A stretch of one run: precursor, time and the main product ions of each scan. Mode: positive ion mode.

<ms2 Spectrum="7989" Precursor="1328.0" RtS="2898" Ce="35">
<mass_to_charge>854.6</mass_to_charge>
<y>1.00</y>
</ms2>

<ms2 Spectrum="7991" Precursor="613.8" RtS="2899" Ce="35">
<mass_to_charge>441.3 540.6 553.1 574.8 577.1 595.5</mass_to_charge>
<y>0.74 0.36 0.35 0.78 0.43 1.00</y>
</ms2>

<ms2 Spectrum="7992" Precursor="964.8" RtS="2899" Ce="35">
<mass_to_charge>502.2 920.3</mass_to_charge>
<y>0.15 1.00</y>
</ms2>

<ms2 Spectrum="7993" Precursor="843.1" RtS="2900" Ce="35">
<mass_to_charge>303.3 678.7 730.1 789.3</mass_to_charge>
<y>0.69 0.87 1.00 0.56</y>
</ms2>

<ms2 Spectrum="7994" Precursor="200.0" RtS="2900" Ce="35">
<mass_to_charge>69.1 100.0 121.1 140.2 144.2 158.8 182.2 190.5</mass_to_charge>
<y>0.02 0.05 0.03 0.03 0.03 1.00 0.13 0.16</y>
</ms2>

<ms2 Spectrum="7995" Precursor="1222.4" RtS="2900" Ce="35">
<mass_to_charge>555.0 990.1 1091.0 1162.9 1194.5</mass_to_charge>
<y>0.14 1.00 0.29 0.71 0.12</y>
</ms2>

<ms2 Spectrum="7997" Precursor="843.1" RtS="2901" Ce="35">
<mass_to_charge>581.9 709.1 713.3 725.9 800.8</mass_to_charge>
<y>0.11 0.50 1.00 0.25 0.16</y>
</ms2>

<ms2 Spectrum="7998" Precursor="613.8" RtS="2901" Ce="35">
<mass_to_charge>511.4 595.2</mass_to_charge>
<y>1.00 0.85</y>
</ms2>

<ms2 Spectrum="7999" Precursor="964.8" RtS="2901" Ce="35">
<mass_to_charge>927.2 934.9</mass_to_charge>
<y>1.00 0.68</y>
</ms2>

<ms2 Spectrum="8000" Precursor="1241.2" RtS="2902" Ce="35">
<mass_to_charge>515.2 762.5 891.0 1109.2</mass_to_charge>
<y>0.77 0.90 1.00 0.62</y>
</ms2>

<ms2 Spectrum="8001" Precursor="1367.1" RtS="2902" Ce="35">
<mass_to_charge>538.1 777.3 993.4 1183.6 1348.8</mass_to_charge>
<y>0.18 1.00 0.55 0.53 0.68</y>
</ms2>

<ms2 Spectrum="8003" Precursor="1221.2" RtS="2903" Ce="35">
<mass_to_charge>466.3 542.1 736.2 777.9 978.3 990.2 1038.4 1089.8 1090.5 1194.1 1198.3</mass_to_charge>
<y>0.11 0.08 0.32 0.29 0.08 0.49 0.32 1.00 0.10 0.25 0.08</y>
</ms2>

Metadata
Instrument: LTQ-FT (Thermo Fisher Scientific)
Sample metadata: blank injection
Data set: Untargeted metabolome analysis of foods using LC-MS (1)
